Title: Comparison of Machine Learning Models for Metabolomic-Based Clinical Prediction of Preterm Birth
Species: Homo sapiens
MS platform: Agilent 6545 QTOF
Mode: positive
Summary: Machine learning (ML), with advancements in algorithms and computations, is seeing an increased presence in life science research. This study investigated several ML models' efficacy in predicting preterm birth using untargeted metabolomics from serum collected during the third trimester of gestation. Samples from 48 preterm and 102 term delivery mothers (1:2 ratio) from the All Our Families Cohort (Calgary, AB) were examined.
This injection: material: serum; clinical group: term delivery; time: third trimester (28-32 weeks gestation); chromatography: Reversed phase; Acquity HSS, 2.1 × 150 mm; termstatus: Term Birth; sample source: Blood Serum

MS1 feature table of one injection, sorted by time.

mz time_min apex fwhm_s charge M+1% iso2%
131.001 7.26 5.8e3 5 - - -
172.028 7.26 3.0e3 5 - - -
521.262 7.26 2.5e3 3 1 22 -
313.096 7.26 2.3e3 5 1 21 -
490.220 7.26 1.5e3 3 1 29 -
170.083 7.26 1.5e3 5 2 21 -
109.101 7.26 1.4e3 5 - - -
217.120 7.26 1.1e3 5 - - -
190.001 7.26 1.0e3 4 - - -
345.223 7.27 6.7e3 10 - - -
241.141 7.27 5.4e3 4 1 13 -
255.114 7.28 2.4e3 3 1 13 -
57.069 7.28 2.2e3 6 - - -
387.255 7.28 1.5e3 4 - - -
411.197 7.28 1.4e3 5 1 29 -
249.109 7.28 2.2e3 5 - - -
410.288 7.29 1.8e3 3 1 26 -
283.151 7.29 1.4e3 5 - - -
499.250 7.29 6.0e3 4 1 21 -
409.218 7.29 9.9e2 10 - - -
295.069 7.31 1.8e3 3 - - -
321.166 7.31 1.3e3 25 - - -
384.294 7.31 1.1e3 9 - - -
462.261 7.31 1.1e3 9 2 57 -
157.083 7.31 9.8e2 10 - - -
433.275 7.31 5.7e3 10 1 18 -
265.176 7.31 5.5e3 7 - - -
247.130 7.31 3.3e3 4 - - -
219.173 7.31 1.4e3 2 - - -
428.319 7.31 1.3e3 10 - - -
440.247 7.31 1.1e3 8 2 51 -
219.098 7.32 1.0e3 8 - - -
418.234 7.33 1.2e3 10 - - -
472.346 7.33 1.0e3 9 - - -
185.153 7.34 1.1e3 4 - - -
423.197 7.34 1.9e3 8 1 29 -
255.156 7.34 1.4e3 4 - - -
296.255 7.35 2.3e3 4 1 20 -
193.120 7.35 2.1e3 6 - - -
167.142 7.35 1.1e3 9 - - -
329.195 7.35 4.7e3 4 1 16 -
346.223 7.35 2.0e3 5 - - -
353.189 7.35 1.4e3 12 - - -
105.033 7.35 1.4e3 4 - - -
163.075 7.36 7.9e3 4 1 12 -
239.127 7.36 7.7e3 4 - - -
159.554 7.36 1.4e3 4 - - -
337.198 7.36 1.8e3 6 - - -
275.123 7.36 1.4e3 5 - - -
323.078 7.36 1.3e3 3 - - -
390.248 7.37 6.2e3 3 1 22 -
355.210 7.37 3.2e3 4 1 22 -
391.208 7.37 2.4e3 4 1 20 -
271.049 7.37 2.1e3 3 - - -
210.080 7.37 1.9e3 3 - - -
91.504 7.37 1.4e3 46 - - -
237.146 7.37 1.3e3 5 - - -
147.030 7.37 1.2e3 12 - - -
231.097 7.37 1.0e3 5 - - -
311.182 7.38 4.2e3 4 1 16 -
355.143 7.38 2.1e3 3 1 24 -
169.053 7.38 2.1e3 3 - - -
216.097 7.38 2.1e3 3 1 19 -
221.162 7.38 1.8e3 3 - - -
206.088 7.38 1.7e3 3 - - -
439.192 7.38 1.5e3 6 1 27 -
259.129 7.38 1.4e3 4 - - -
226.052 7.38 1.2e3 3 - - -
463.190 7.38 1.1e3 3 - - -
69.994 7.38 1.9e3 55 - - -
243.054 7.38 1.5e3 3 - - -
84.960 7.39 2.1e3 14 - - -
199.180 7.39 2.1e3 4 - - -
315.178 7.39 1.3e3 3 - - -
230.247 7.39 2.6e3 3 1 16 -
158.153 7.39 1.2e3 3 - - -
205.143 7.40 2.0e3 3 - - -
233.113 7.40 2.0e3 5 - - -
156.138 7.40 1.8e3 3 - - -
87.044 7.40 1.5e3 3 - - -
239.103 7.40 1.1e3 3 - - -
129.057 7.40 1.3e3 10 - - -
288.288 7.40 1.2e3 3 - - -
387.204 7.40 1.1e3 3 - - -
402.169 7.40 1.1e3 2 1 40 -
309.128 7.41 6.9e3 7 1 12 -
332.182 7.41 5.3e3 3 - - -
306.167 7.41 1.2e3 4 - - -
273.107 7.41 1.2e3 6 - - -
175.080 7.41 1.0e3 9 - - -
278.172 7.41 3.8e3 3 - - -
57.069 7.41 3.2e3 9 - - -
367.171 7.41 2.9e3 6 1 22 -
364.117 7.41 1.2e3 7 - - -
315.163 7.41 1.2e3 3 - - -
315.117 7.41 1.0e3 3 - - -
605.354 7.41 1.0e3 3 - - -
304.114 7.42 4.3e3 7 - - -
357.192 7.42 1.7e3 4 1 33 -
371.097 7.43 5.1e3 5 1 15 -
